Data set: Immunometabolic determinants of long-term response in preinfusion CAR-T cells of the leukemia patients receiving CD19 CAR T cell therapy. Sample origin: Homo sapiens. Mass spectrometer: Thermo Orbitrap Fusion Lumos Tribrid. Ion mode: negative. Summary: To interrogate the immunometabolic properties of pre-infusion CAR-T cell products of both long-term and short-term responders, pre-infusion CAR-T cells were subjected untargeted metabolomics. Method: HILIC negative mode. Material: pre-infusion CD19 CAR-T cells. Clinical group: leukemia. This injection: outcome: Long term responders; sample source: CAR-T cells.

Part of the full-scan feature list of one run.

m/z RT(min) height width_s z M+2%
248.9732 0.03 1.8e7 2 1 -
116.9334 0.03 6.9e5 8 - -
158.9391 0.04 1.3e7 28 1 -
159.9393 0.04 1.8e6 18 - -
114.9342 0.04 1.6e6 5 - -
161.9136 0.04 1.6e6 4 - -
134.8947 0.04 9.8e5 26 - -
194.9061 0.04 7.6e5 10 - -
119.0169 0.04 6.6e5 2 - -
191.0198 0.04 4.9e5 46 1 -
87.0088 0.04 4.6e5 2 - -
115.0401 0.04 4.5e5 2 - -
94.9807 0.04 3.7e5 23 - -
87.0088 0.08 5.4e5 2 - -
141.0169 0.08 4.9e5 35 1 -
112.9992 0.09 5.8e5 4 - -
75.0088 0.09 5.7e5 4 - -
114.0197 0.09 3.3e5 22 - -
121.0295 0.09 3.3e5 3 - -
134.0473 0.10 7.7e5 5 - -
119.0170 0.10 7.1e5 10 - -
256.9610 0.10 4.4e5 45 - -
119.0349 0.10 3.7e5 5 - -
232.9246 0.11 8.1e5 47 - -
155.0018 0.12 1.1e6 53 - -
134.0473 0.13 7.8e5 13 - -
85.0043 0.14 3.2e6 5 1 -
115.0401 0.14 6.7e5 7 - -
101.0245 0.14 6.7e5 34 - -
100.0041 0.14 6.4e5 18 - -
121.0295 0.14 5.9e5 8 - -
112.9992 0.14 5.7e5 4 - -
72.9931 0.14 4.6e5 57 - -
129.0558 0.14 3.9e5 35 1 -
88.0040 0.14 3.2e5 74 - -
75.0087 0.15 6.3e5 5 - -
93.0094 0.16 3.3e5 5 - -
85.0043 0.19 3.5e6 5 - -
112.9992 0.20 5.0e5 3 1 -
75.0088 0.21 6.1e5 8 - -
89.0244 0.22 4.2e5 37 - -
115.0401 0.23 5.5e5 3 - -
85.0044 0.26 3.1e6 14 - -
213.0555 0.26 3.6e5 3 1 -
135.9451 0.27 4.3e6 20 - -
112.9992 0.27 4.6e5 8 - -
119.0170 0.29 6.2e5 4 - -
75.0087 0.33 6.0e5 16 - -
115.0401 0.33 5.4e5 14 - -
87.0088 0.34 5.0e5 6 - -
119.0170 0.35 6.2e5 3 - -
93.0095 0.35 4.8e5 11 - -
121.0295 0.35 3.9e5 7 - -
100.0040 0.36 3.8e5 13 - -
134.0473 0.37 6.7e5 10 - -
93.0095 0.42 4.2e5 4 - -
135.9451 0.43 4.5e6 12 - -
112.9991 0.43 4.2e5 10 - -
94.9807 0.43 3.1e5 15 - -
114.9363 0.44 5.6e5 22 - -
121.0295 0.44 3.6e5 8 - -
93.0094 0.47 4.5e5 14 - -
85.0043 0.48 2.1e6 9 - -
134.8947 0.50 5.9e5 5 - -
121.0295 0.53 3.3e5 7 - -
146.9660 0.54 4.5e5 35 - -
119.0171 0.57 6.1e5 4 - -
134.8947 0.59 5.6e5 4 - -
85.0045 0.60 1.9e6 3 - -
134.0473 0.60 6.2e5 12 - -
119.0350 0.61 4.3e5 31 - -
298.9427 0.63 5.4e7 3 1 4
202.0931 0.63 6.7e5 3 - -
280.9523 0.63 5.0e5 5 - -
202.0643 0.64 6.0e5 9 - -
98.9491 0.64 5.5e5 2 - -
146.9660 0.65 4.5e5 11 - -
115.0401 0.65 4.2e5 7 - -
112.9992 0.65 3.6e5 9 - -
134.8947 0.67 4.8e5 4 - -
137.9405 0.68 2.0e6 58 - -
87.0088 0.68 3.8e5 8 - -
239.0672 0.69 8.8e5 3 1 -
93.0094 0.69 3.8e5 4 - -
75.0087 0.70 4.6e5 8 - -
121.0295 0.70 3.2e5 3 - -
119.0170 0.71 5.9e5 8 - -
134.8947 0.71 5.1e5 4 - -
121.0295 0.72 3.2e5 3 - -
435.9575 0.73 4.6e5 3 1 8
202.0891 0.75 3.8e5 4 - -
473.2824 0.78 8.1e5 3 1 6
98.9491 0.78 4.6e5 8 - -
93.0094 0.78 3.8e5 4 1 -
265.1477 0.80 6.0e5 4 1 5
75.0087 0.80 4.6e5 4 - -
89.0244 0.81 3.8e5 5 - -
93.0094 0.81 3.5e5 2 1 -
695.3133 0.84 1.3e6 3 1 8
134.0472 0.84 5.2e5 4 - -
399.1236 0.84 3.3e5 8 2 -
114.9363 0.85 8.7e5 23 - -
116.9341 0.85 4.0e5 8 - -
123.9021 0.85 3.9e5 11 - -
75.0087 0.87 4.7e5 6 - -
233.1545 0.87 3.3e5 3 1 -
416.0220 0.88 9.4e5 3 1 -
119.0170 0.88 5.8e5 8 - -
290.9686 0.88 4.5e5 53 1 -
313.0784 0.88 4.1e5 3 1 13
93.0095 0.88 3.8e5 5 - -
182.9886 0.88 3.6e5 60 - -
129.0558 0.88 3.4e5 23 - -
239.0596 0.91 2.3e6 2 - -
223.0282 0.91 2.0e6 2 - -
172.9579 0.91 1.3e6 4 - -
417.3222 0.93 7.2e6 4 1 4
339.1999 0.93 3.4e6 3 1 4
365.3424 0.93 1.9e6 4 1 -
393.2778 0.93 9.7e5 5 1 31
260.1285 0.93 6.1e5 5 2 -
337.3113 0.93 5.4e5 4 1 -
357.2801 0.93 4.6e5 4 1 -
112.9992 0.93 4.5e5 13 - -
361.3114 0.93 3.8e5 4 1 -
385.3114 0.93 3.2e5 3 1 -
325.1842 0.94 1.0e7 4 1 3
331.2643 0.94 7.4e6 4 1 -
307.2643 0.94 2.2e6 4 1 -
333.2799 0.94 2.1e6 4 1 -
202.0931 0.94 1.6e6 4 - -
202.0612 0.94 1.5e6 4 - -
309.2800 0.94 1.3e6 4 1 -
201.6837 0.94 5.6e5 4 - -
202.0993 0.94 5.4e5 4 - -
202.0549 0.94 4.9e5 5 - -
116.9344 0.94 4.0e5 2 - -
202.0416 0.94 3.9e5 4 - -
335.2958 0.94 3.6e5 3 1 -
311.1686 0.95 1.4e7 4 1 4
389.2909 0.95 7.4e6 4 1 3
202.0901 0.95 1.8e6 4 - -
202.0643 0.95 1.7e6 5 - -
202.0518 0.95 4.1e5 3 - -
297.1529 0.96 9.5e6 2 1 4
283.2642 0.96 6.8e6 4 1 2
303.2329 0.96 6.5e6 3 1 2
281.2486 0.96 5.3e6 4 1 -
305.2486 0.96 3.8e6 4 1 -
329.2487 0.96 2.8e6 4 1 -
365.2464 0.96 6.7e5 5 1 29
202.0963 0.96 6.5e5 4 - -
202.0579 0.96 5.7e5 4 - -
201.9986 0.96 4.0e5 6 - -
118.9270 0.96 3.2e5 5 - -
327.2331 0.97 2.0e6 3 1 -
279.2330 0.97 9.2e5 4 1 -
202.4719 0.97 3.3e5 5 - -
431.3014 0.97 3.3e5 3 1 -
112.9857 0.98 1.3e7 58 1 1
255.2329 0.98 3.0e6 3 1 -
473.2183 0.99 6.0e5 3 1 -
165.0409 0.99 4.4e5 3 - -
277.1841 0.99 3.4e5 3 - -
138.0197 1.00 5.9e5 3 - -
297.2434 1.00 5.6e5 4 1 -
93.0094 1.00 3.2e5 7 - -
269.2122 1.01 4.2e5 3 1 -
119.0170 1.01 3.5e5 4 - -
293.1758 1.02 4.2e6 3 1 -
236.1054 1.02 1.4e6 3 1 -
223.0283 1.02 1.3e6 2 - -
221.1546 1.02 1.2e6 3 1 -
121.0296 1.02 9.7e5 2 - -
277.1445 1.02 9.5e5 2 1 -
445.1999 1.02 8.8e5 3 1 -
271.2278 1.02 6.8e5 3 1 -
119.0350 1.02 5.7e5 24 - -
299.2591 1.02 5.6e5 3 1 -
135.0452 1.02 4.4e5 3 - -
171.1027 1.02 4.3e5 3 - -
144.0455 1.02 3.6e5 2 - -
242.1761 1.03 1.3e6 2 1 -
401.0409 1.03 5.6e5 2 - -
115.9207 1.03 5.4e5 3 - -
228.1604 1.03 5.0e5 3 1 -
115.0401 1.03 4.8e5 11 - -
747.5194 1.03 4.7e5 2 - -
129.0558 1.03 4.5e5 21 - -
463.3282 1.03 4.2e5 2 1 -
232.9753 1.03 4.0e5 3 - -
748.5270 1.03 4.0e5 2 1 -
790.5617 1.03 5.4e5 2 1 -
722.5147 1.03 3.7e5 2 1 -
119.0349 1.04 6.2e5 268 - -
89.0244 1.06 5.4e5 25 1 -
132.9234 1.06 4.1e5 3 - -
761.5825 1.06 3.2e5 4 1 17
75.0087 1.08 6.8e5 20 - -
93.0094 1.08 3.2e5 3 - -
134.0472 1.10 1.0e6 16 - -
101.9338 1.10 3.6e5 5 - -
100.9336 1.11 2.9e6 5 - -
112.9992 1.11 4.6e5 28 - -
132.9234 1.12 5.9e5 3 - -
87.0087 1.12 4.1e5 12 - -
141.0169 1.12 6.4e5 15 - -
134.8946 1.13 6.7e5 7 - -
290.9686 1.13 6.4e5 12 1 -
121.0295 1.14 3.9e5 3 - -
100.9336 1.15 4.0e6 9 - -
130.9442 1.15 2.8e6 12 1 3
132.9234 1.15 7.3e5 2 - -
131.9443 1.15 3.3e5 10 1 -
115.9207 1.16 1.8e6 12 - -
101.9337 1.16 5.0e5 4 1 -
202.0892 1.16 4.6e5 9 - -
121.0295 1.17 4.3e5 2 - -
135.9452 1.18 3.1e6 3 - -
179.0381 1.20 3.9e5 50 - -
119.0170 1.21 1.1e6 20 1 4
155.0018 1.22 1.3e6 123 - -
202.0900 1.22 4.7e5 8 - -
263.9397 1.22 3.6e5 9 1 -
196.9947 1.23 3.4e5 66 - -
172.9578 1.24 5.0e5 109 - -
232.9246 1.25 7.6e5 54 - -
94.9807 1.25 3.5e5 6 - -
121.0295 1.26 5.5e5 6 - -
116.9341 1.27 3.3e5 12 - -
134.8947 1.29 3.4e5 3 - -
72.9931 1.29 3.1e5 52 - -
112.9857 1.30 9.0e6 68 1 -
121.0295 1.32 3.6e5 4 - -
116.9285 1.33 5.3e6 93 - -
256.9610 1.33 4.2e5 40 - -
182.9886 1.33 3.8e5 178 - -
134.8946 1.33 3.4e5 3 - -
117.9287 1.39 6.0e5 118 - -
121.0295 1.39 3.3e5 6 - -
134.0472 1.40 4.6e5 7 - -
110.9758 1.40 3.8e5 10 - -
134.8947 1.40 3.4e5 5 - -
161.9136 1.42 3.7e5 21 - -
171.0121 1.43 6.0e5 20 1 4
135.9452 1.45 2.7e6 2 - -
248.9731 1.45 1.8e6 153 - -
293.1757 1.45 7.7e5 5 1 -
83.0250 1.45 3.2e5 9 - -
121.0294 1.49 4.0e5 2 - -
202.0900 1.50 4.7e5 9 - -
242.1761 1.53 5.3e5 11 - -
146.9660 1.53 5.2e5 31 - -
134.0472 1.53 5.0e5 5 - -
83.0250 1.53 3.3e5 5 - -
134.8946 1.54 4.2e5 9 - -
119.0170 1.58 6.7e5 8 - -
121.0294 1.58 3.3e5 2 - -
134.0472 1.59 4.6e5 4 - -
134.8946 1.61 3.4e5 5 - -
115.0400 1.61 3.4e5 8 - -
89.0244 1.61 3.1e5 10 - -
202.0898 1.61 3.5e5 6 - -
134.0472 1.63 4.9e5 4 - -
158.9391 1.64 4.5e6 138 - -
159.9392 1.64 5.7e5 125 - -
119.0170 1.65 6.5e5 4 - -
115.0400 1.65 3.5e5 3 - -
89.0244 1.65 3.4e5 15 - -
93.0094 1.68 3.2e5 9 - -
134.8946 1.69 3.7e5 2 - -
115.0400 1.71 3.6e5 8 - -
87.0088 1.77 3.3e5 12 - -
119.0169 1.80 6.2e5 3 - -
202.0898 1.80 3.7e5 5 - -
135.9452 1.82 5.1e6 3 - -
134.0472 1.82 4.8e5 18 - -
132.0762 1.82 3.8e5 17 - -
85.0043 1.87 1.7e6 2 - -
83.0251 1.88 1.1e6 32 - -
75.0087 1.88 4.0e5 5 - -
115.0400 1.88 3.5e5 8 - -
114.9363 1.88 6.8e5 150 - -
202.0899 1.88 4.7e5 5 - -
116.9342 1.89 3.2e5 4 - -
135.9451 1.91 5.4e6 14 - -
137.9405 1.91 2.1e6 90 1 -
89.0244 1.91 3.3e5 5 - -
87.0087 1.93 3.5e5 10 1 -
119.0169 2.01 6.2e5 3 - -
75.0087 2.02 3.9e5 8 - -
87.0087 2.02 3.3e5 40 - -
89.0244 2.02 3.2e5 8 - -
121.0295 2.02 3.2e5 3 - -
116.9342 2.03 3.2e5 4 - -
202.0898 2.06 5.0e5 10 - -
119.0169 2.07 5.9e5 4 - -
121.0295 2.09 3.6e5 5 - -
202.0894 2.10 3.8e5 11 - -
129.0557 2.11 4.5e5 86 1 -
134.0472 2.12 4.6e5 3 - -
75.0087 2.12 3.8e5 10 - -
115.0400 2.13 3.3e5 7 - -
135.9451 2.14 4.7e6 36 - -
119.0170 2.15 6.0e5 4 - -
85.0044 2.19 1.3e6 4 - -
134.0472 2.22 5.0e5 7 - -
111.0201 2.25 2.5e6 3 - -
85.0043 2.25 1.6e6 6 - -
121.0295 2.25 3.2e5 2 - -
202.0895 2.27 3.5e5 11 - -
202.0901 2.30 4.5e5 6 - -
111.0200 2.32 4.7e6 11 - -
119.0170 2.33 5.8e5 6 - -
121.0295 2.35 3.2e5 7 - -
112.9857 2.36 8.2e6 44 - -
119.0170 2.36 6.0e5 4 - -
134.0472 2.36 5.1e5 10 - -
287.9940 2.37 1.4e7 263 - -
285.9998 2.37 7.4e5 262 - -
75.0087 2.40 3.6e5 12 - -
202.0896 2.41 4.1e5 5 - -
75.0087 2.43 3.7e5 5 - -
115.0400 2.49 3.1e5 6 - -
202.0906 2.56 3.3e5 6 - -
75.0087 2.57 3.6e5 6 - -
135.9452 2.65 3.3e6 4 - -
80.9168 2.68 1.5e6 42 - -
78.9189 2.68 1.4e6 13 - -
134.0472 2.68 4.7e5 10 - -
115.0400 2.68 3.3e5 3 - -
116.9285 2.71 3.6e6 24 - -
134.0472 2.75 4.8e5 4 - -
75.0087 2.75 3.6e5 12 - -
115.0400 2.75 3.3e5 5 - -
119.0170 2.77 6.5e5 20 - -
87.0087 2.77 3.3e5 25 - -
134.0472 2.82 4.6e5 3 - -
202.0900 2.83 3.9e5 13 - -
115.0400 2.83 3.3e5 4 - -
134.0472 2.86 5.2e5 3 - -
85.0044 2.88 1.4e6 4 - -
115.0400 2.92 3.3e5 4 - -
85.0043 2.93 1.6e6 5 - -
116.9343 2.93 3.1e5 12 - -
75.0087 2.94 3.4e5 12 - -
119.0169 2.99 6.4e5 3 - -
121.0294 2.99 3.3e5 3 - -
288.9956 2.99 2.6e6 261 - -
134.0472 3.01 5.2e5 11 - -
119.0169 3.02 6.4e5 4 - -
202.0901 3.04 3.6e5 10 - -
85.0043 3.05 1.6e6 4 - -
115.0400 3.09 3.4e5 10 - -
85.0043 3.14 1.6e6 15 - -
101.0244 3.14 4.7e5 87 - -
115.0400 3.14 3.2e5 2 - -
155.0017 3.16 9.5e5 54 - -
112.9856 3.19 6.8e6 13 - -
116.9285 3.19 2.8e6 9 - -
134.0472 3.19 5.3e5 4 - -
202.0900 3.19 4.5e5 10 - -
115.0400 3.21 3.2e5 5 - -
134.0472 3.23 4.9e5 3 - -
116.9285 3.25 2.5e6 4 - -
115.0400 3.25 3.3e5 4 - -
116.9285 3.35 2.5e6 9 - -
202.0643 3.35 4.3e5 23 - -
115.0400 3.35 3.4e5 9 - -
112.9856 3.36 6.4e6 8 - -
85.0044 3.36 1.6e6 4 - -
202.0896 3.45 3.4e5 8 - -
85.0045 3.46 1.4e6 4 - -
115.0400 3.48 3.4e5 6 - -
116.9285 3.48 2.4e6 4 - -
134.0472 3.48 5.5e5 13 - -
202.0900 3.56 4.1e5 5 - -
202.0643 3.56 3.7e5 6 - -
115.0400 3.57 3.3e5 4 - -
85.0043 3.60 1.7e6 3 - -
202.0890 3.61 4.2e5 5 - -
112.9856 3.62 6.0e6 5 - -
85.0044 3.64 1.4e6 2 - -
202.0896 3.64 4.2e5 7 - -
116.9285 3.65 2.0e6 12 - -
164.0433 3.66 8.4e5 57 1 -
85.0044 3.70 1.5e6 4 - -
112.9856 3.72 5.6e6 10 - -
134.0472 3.72 5.4e5 2 - -
119.0170 3.77 7.4e5 43 - -
202.0643 3.80 4.0e5 14 - -
134.0472 3.80 5.1e5 5 - -
115.0400 3.82 3.2e5 5 - -
119.0170 3.83 7.6e5 34 - -
202.0899 3.84 3.8e5 6 - -
87.0087 3.86 3.4e5 4 - -
85.0044 3.87 1.5e6 3 - -
202.0898 3.99 3.8e5 6 - -
112.9856 4.01 4.5e6 7 - -
87.0087 4.01 3.3e5 10 - -
